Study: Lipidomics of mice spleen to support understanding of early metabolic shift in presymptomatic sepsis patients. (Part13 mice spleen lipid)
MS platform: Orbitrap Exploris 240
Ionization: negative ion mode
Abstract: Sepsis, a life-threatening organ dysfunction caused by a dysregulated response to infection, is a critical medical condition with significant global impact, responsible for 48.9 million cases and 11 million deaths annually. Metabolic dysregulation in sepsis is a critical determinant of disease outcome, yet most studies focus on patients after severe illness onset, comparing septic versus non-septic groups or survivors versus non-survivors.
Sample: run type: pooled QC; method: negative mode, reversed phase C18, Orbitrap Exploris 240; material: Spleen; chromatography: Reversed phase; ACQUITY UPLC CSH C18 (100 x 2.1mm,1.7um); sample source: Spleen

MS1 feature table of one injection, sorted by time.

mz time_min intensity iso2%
1310.201 3.10 5.8e5 -
771.992 3.10 4.7e5 -
1309.202 3.10 4.1e5 -
661.996 3.10 3.7e5 -
769.995 3.10 3.7e5 -
210.950 3.10 3.0e5 -
711.068 3.11 8.4e5 49
729.995 3.11 7.6e5 52
670.028 3.11 7.6e5 63
571.111 3.11 5.6e5 74
740.020 3.11 5.4e5 -
719.966 3.11 4.3e5 -
880.011 3.11 4.3e5 107
721.964 3.11 4.0e5 40
680.057 3.11 3.1e5 -
862.087 3.11 3.0e5 -
520.139 3.13 2.0e6 -
518.142 3.13 2.0e6 -
859.112 3.13 6.2e5 -
522.136 3.13 5.7e5 -
710.097 3.13 4.4e5 -
781.095 3.13 4.0e5 102
482.166 3.14 2.5e6 58
701.073 3.14 6.8e5 33
299.043 3.14 5.5e5 -
975.448 3.14 3.9e5 60
717.105 3.15 2.8e6 55
447.063 3.16 8.3e5 -
242.943 3.16 5.2e5 -
772.454 3.16 3.3e5 -
457.297 3.16 3.0e5 -
731.065 3.17 3.2e6 49
325.184 3.17 2.1e6 -
393.277 3.17 2.0e6 35
311.169 3.17 2.0e6 -
421.226 3.17 1.4e6 -
339.200 3.17 1.2e6 -
457.226 3.17 1.1e6 -
808.573 3.17 1.1e6 11
821.116 3.17 9.9e5 56
625.166 3.17 9.3e5 33
502.223 3.17 8.6e5 -
297.153 3.17 8.5e5 -
791.582 3.17 7.0e5 -
265.148 3.17 6.5e5 -
803.105 3.17 6.0e5 57
700.168 3.17 5.4e5 -
403.306 3.17 4.9e5 -
291.200 3.17 4.8e5 -
225.008 3.17 4.0e5 -
372.901 3.17 3.8e5 -
293.179 3.17 3.6e5 -
249.978 3.17 3.5e5 -
473.270 3.18 2.1e6 6
632.181 3.18 5.7e5 -
417.071 3.18 5.2e5 -
570.211 3.18 4.9e5 -
277.184 3.18 4.9e5 -
816.021 3.18 4.3e5 -
817.022 3.18 3.9e5 31
295.031 3.18 3.8e5 -
309.174 3.18 3.7e5 -
653.088 3.18 3.3e5 -
371.066 3.19 2.8e6 19
299.026 3.19 2.6e6 -
669.120 3.19 8.6e5 -
581.048 3.19 6.2e5 35
777.071 3.19 5.4e5 45
300.026 3.19 5.1e5 -
235.926 3.19 3.8e5 -
445.275 3.19 3.3e5 -
448.064 3.19 3.1e5 -
519.104 3.20 1.1e6 -
492.194 3.20 6.6e5 32
357.013 3.20 5.6e5 22
881.082 3.20 4.4e5 76
649.127 3.20 3.8e5 -
579.070 3.20 3.4e5 -
518.142 3.21 2.1e6 94
206.973 3.21 1.9e6 -
785.092 3.21 1.2e6 -
709.096 3.21 8.9e5 -
631.078 3.21 7.2e5 -
522.135 3.21 6.0e5 -
633.075 3.21 5.3e5 -
707.076 3.21 4.9e5 -
486.159 3.21 4.6e5 -
754.076 3.22 1.2e6 -
757.075 3.22 1.1e6 -
756.077 3.22 5.2e5 -
646.134 3.22 3.7e5 -
665.137 3.23 3.0e6 35
684.060 3.23 1.4e6 -
676.029 3.23 7.2e5 -
674.128 3.24 3.1e6 44
710.050 3.24 2.9e6 35
699.107 3.24 6.7e5 -
670.119 3.24 6.1e5 -
639.127 3.24 3.4e5 -
735.996 3.25 3.0e6 -
463.095 3.25 3.0e6 26
736.997 3.25 2.5e6 -
1200.194 3.25 2.0e6 80
1276.185 3.25 1.3e6 -
599.131 3.25 8.4e5 -
637.132 3.25 4.8e5 -
227.492 3.25 4.1e5 -
722.009 3.25 3.9e5 -
203.087 3.27 2.4e6 -
593.122 3.27 2.1e6 -
594.122 3.27 1.4e6 -
589.070 3.27 1.3e6 -
600.129 3.27 6.3e5 -
201.071 3.27 6.2e5 -
625.104 3.27 3.8e5 -
461.116 3.28 2.8e6 -
491.090 3.28 2.2e6 39
607.137 3.28 1.6e6 44
576.107 3.28 9.6e5 -
203.074 3.28 6.5e5 -
463.114 3.28 6.4e5 -
635.059 3.28 3.8e5 -
598.130 3.29 1.4e6 -
668.032 3.29 1.0e6 -
625.030 3.29 6.3e5 -
730.039 3.29 6.1e5 -
720.010 3.29 6.0e5 -
829.133 3.29 5.1e5 -
513.072 3.29 4.7e5 -
658.003 3.29 4.7e5 -
627.028 3.29 3.4e5 -
663.994 3.30 2.8e6 23
1198.204 3.30 9.4e5 -
597.101 3.30 7.7e5 -
224.027 3.30 7.6e5 -
683.006 3.30 7.5e5 84
693.034 3.30 6.4e5 -
848.058 3.30 6.1e5 -
849.058 3.30 6.1e5 -
850.056 3.30 5.7e5 -
678.062 3.30 5.5e5 -
623.109 3.30 4.6e5 -
618.057 3.30 4.3e5 -
606.140 3.30 3.8e5 -
745.117 3.31 1.6e6 67
754.076 3.31 1.4e6 46
649.131 3.31 1.0e6 -
655.068 3.31 7.5e5 -
880.011 3.31 4.9e5 78
871.980 3.31 3.2e5 -
298.047 3.31 3.2e5 -
744.047 3.32 2.7e6 78
734.018 3.32 2.4e6 88
748.044 3.32 8.8e5 -
645.130 3.32 8.5e5 30
738.014 3.33 9.6e5 31
935.108 3.34 1.3e6 -
206.973 3.34 1.2e6 -
937.092 3.34 9.7e5 58
803.105 3.34 9.5e5 70
945.980 3.34 8.1e5 104
956.009 3.34 7.8e5 98
857.093 3.34 6.1e5 82
861.086 3.34 4.5e5 61
966.038 3.34 4.1e5 68
219.845 3.34 3.1e5 -
641.107 3.35 1.9e6 43
821.115 3.35 1.8e6 64
697.108 3.35 6.8e5 -
757.075 3.35 5.0e5 59
884.113 3.35 3.8e5 80
706.005 3.35 3.7e5 91
785.092 3.36 2.6e6 -
787.069 3.36 2.1e6 52
795.964 3.36 1.8e6 106
805.992 3.36 1.5e6 75
707.076 3.36 1.3e6 75
799.959 3.36 9.6e5 22
734.097 3.36 5.8e5 51
833.073 3.36 5.7e5 46
681.082 3.36 4.2e5 -
841.969 3.36 4.1e5 76
816.021 3.36 4.1e5 64
833.938 3.36 4.0e5 67
711.070 3.36 3.8e5 -
1397.118 3.36 3.7e5 87
831.941 3.36 3.3e5 -
691.971 3.36 3.2e5 32
1337.156 3.39 3.8e5 66
210.950 3.41 3.3e5 -
805.176 3.41 3.3e5 53
630.007 3.42 9.9e5 90
621.111 3.43 2.4e6 36
640.036 3.43 9.8e5 63
634.002 3.43 3.3e5 -
645.131 3.44 7.1e5 -
755.075 3.44 6.3e5 -
373.045 3.45 1.2e6 -
699.107 3.45 4.6e5 -
683.135 3.45 3.9e5 -
297.047 3.46 2.5e6 -
203.087 3.46 1.6e6 -
1274.196 3.46 1.1e6 -
701.028 3.46 6.5e5 -
670.117 3.46 5.5e5 -
760.003 3.46 4.9e5 -
298.047 3.46 4.9e5 -
201.071 3.46 4.6e5 -
806.038 3.46 3.8e5 -
519.103 3.46 3.4e5 -
763.074 3.46 3.3e5 -
655.068 3.46 3.2e5 -
684.136 3.46 3.1e5 -
1223.272 3.47 3.0e6 109
589.070 3.47 2.9e6 29
639.127 3.47 2.8e6 -
743.138 3.47 2.7e6 -
1116.212 3.47 2.4e6 61
744.139 3.47 2.2e6 31
1115.210 3.47 2.1e6 -
1205.261 3.47 1.7e6 -
642.105 3.47 1.3e6 -
596.099 3.47 1.3e6 -
449.043 3.47 1.3e6 -
539.092 3.47 1.0e6 -
643.106 3.47 9.3e5 -
1249.229 3.47 8.8e5 -
807.155 3.47 8.8e5 -
808.155 3.47 8.4e5 -
203.074 3.47 7.7e5 -
491.090 3.47 7.0e5 -
450.044 3.47 6.6e5 -
762.150 3.47 6.1e5 -
605.044 3.47 5.7e5 -
1314.163 3.47 5.4e5 -
495.049 3.47 5.3e5 -
761.149 3.47 4.7e5 -
1025.162 3.47 4.7e5 -
1231.261 3.47 4.4e5 -
697.149 3.47 4.3e5 -
701.104 3.47 4.2e5 -
709.098 3.47 4.1e5 -
937.334 3.47 3.9e5 -
694.055 3.47 3.8e5 -
1098.200 3.47 3.7e5 -
227.495 3.47 3.6e5 -
1312.168 3.47 3.6e5 -
1189.248 3.47 3.6e5 -
772.112 3.47 3.4e5 -
579.040 3.47 3.4e5 -
824.041 3.47 3.3e5 -
1233.258 3.47 3.1e5 -
796.088 3.47 3.0e5 -
641.103 3.48 1.9e6 -
595.098 3.48 1.7e6 -
597.098 3.48 9.6e5 -
1247.228 3.48 6.2e5 -
1260.152 3.48 4.8e5 -
651.040 3.48 4.6e5 -
769.031 3.48 4.6e5 -
696.149 3.48 4.2e5 -
771.113 3.48 4.0e5 -
825.041 3.48 3.9e5 -
795.089 3.48 3.6e5 -
796.009 3.48 3.0e5 -
759.004 3.49 1.0e6 -
761.001 3.49 9.5e5 -
703.025 3.49 4.7e5 -
579.070 3.52 4.7e5 -
669.120 3.52 3.3e5 -
1336.152 3.53 7.4e5 -
1285.237 3.53 4.8e5 49
1284.239 3.53 3.6e5 -
804.012 3.53 3.4e5 -
797.961 3.54 2.4e6 42
795.963 3.54 2.0e6 -
796.964 3.54 1.6e6 -
770.016 3.54 1.3e6 50
734.097 3.54 9.2e5 64
1396.117 3.54 5.4e5 -
759.076 3.54 5.1e5 57
1343.209 3.54 5.1e5 -
713.067 3.54 4.9e5 -
805.993 3.54 4.4e5 70
731.063 3.55 9.7e5 53
891.079 3.55 4.7e5 72
910.004 3.56 5.6e5 100
489.111 3.57 1.2e6 28
706.025 3.57 3.8e5 -
920.033 3.57 3.5e5 64
700.002 3.58 2.8e6 65
689.974 3.58 2.5e6 103
744.047 3.58 1.5e6 62
710.031 3.58 1.0e6 40
714.055 3.58 8.1e5 73
821.115 3.58 6.6e5 -
695.129 3.58 6.2e5 37
681.942 3.58 6.1e5 52
653.081 3.58 5.4e5 44
679.945 3.58 5.0e5 -
823.115 3.58 3.6e5 30
724.083 3.58 3.5e5 49
704.027 3.58 3.2e5 -
803.104 3.58 3.0e5 -
693.969 3.59 1.0e6 17
727.123 3.59 6.5e5 -
735.019 3.59 6.0e5 -
703.993 3.59 4.2e5 -
935.106 3.59 4.0e5 69
755.076 3.59 3.3e5 -
749.983 3.59 3.2e5 65
773.106 3.60 4.8e5 47
784.000 3.60 3.6e5 37
782.002 3.60 3.1e5 -
640.036 3.63 2.3e6 64
630.007 3.63 2.3e6 86
206.973 3.63 1.5e6 -
650.065 3.63 8.3e5 29
634.002 3.63 6.5e5 18
619.978 3.63 4.8e5 107
593.117 3.63 3.6e5 42
621.111 3.64 3.3e6 31
210.950 3.65 4.0e5 -
804.013 3.66 8.5e5 76
785.089 3.66 7.5e5 54
793.985 3.66 4.9e5 101
205.840 3.66 3.3e5 -
207.837 3.67 3.2e5 -
219.845 3.68 5.3e5 -
256.955 3.68 3.5e5 -
221.842 3.68 3.3e5 -
802.140 3.72 3.2e6 -
828.095 3.72 2.7e6 -
579.070 3.72 1.2e6 -
863.071 3.72 4.4e5 -
521.081 3.74 3.2e6 33
821.116 3.74 1.1e6 63
373.045 3.74 8.6e5 -
765.153 3.74 7.9e5 -
868.049 3.74 7.3e5 -
505.052 3.74 6.6e5 -
833.041 3.74 6.3e5 -
299.027 3.74 5.9e5 -
613.131 3.74 4.8e5 -
1424.261 3.75 3.0e6 -
731.066 3.75 2.7e6 54
754.178 3.75 1.7e6 -
709.169 3.75 1.6e6 -
317.072 3.75 1.3e6 -
846.011 3.75 1.3e6 47
711.168 3.75 1.0e6 -
763.157 3.75 8.1e5 -
773.184 3.75 7.0e5 -
870.047 3.75 5.4e5 -
881.082 3.75 4.3e5 -
841.173 3.75 4.3e5 -
773.143 3.75 3.9e5 -
299.044 3.76 2.7e6 -
507.121 3.76 2.1e6 24
203.074 3.76 1.3e6 -
433.102 3.76 1.2e6 -
865.502 3.76 1.1e6 -
431.104 3.76 9.1e5 -
201.071 3.76 8.3e5 -
748.167 3.76 7.9e5 -
325.184 3.76 6.9e5 -
812.101 3.76 6.6e5 -
243.053 3.76 6.4e5 -
447.082 3.76 6.0e5 -
804.141 3.76 5.9e5 -
849.122 3.76 4.5e5 -
746.119 3.77 1.4e6 33
391.092 3.77 1.3e6 -
747.167 3.77 1.0e6 -
844.014 3.77 9.9e5 -
783.096 3.77 9.5e5 -
359.083 3.77 8.4e5 -
227.495 3.77 6.9e5 -
831.044 3.77 6.5e5 -
1464.235 3.77 6.4e5 -
708.173 3.77 5.1e5 -
1425.261 3.78 2.4e6 -
745.117 3.78 1.9e6 -
710.170 3.78 1.5e6 -
611.132 3.78 1.3e6 -
813.101 3.78 7.3e5 -
760.171 3.78 5.9e5 -
869.051 3.78 5.6e5 -
746.167 3.79 1.2e6 -
655.068 3.79 6.1e5 -
764.156 3.79 5.8e5 -
773.068 3.79 4.3e5 -
850.123 3.79 4.0e5 -
440.889 3.79 3.9e5 -
445.084 3.80 2.0e6 -
565.109 3.80 1.6e6 -
656.159 3.80 7.5e5 -
803.141 3.81 1.4e6 -
645.130 3.82 1.3e6 79
717.124 3.82 1.2e6 -
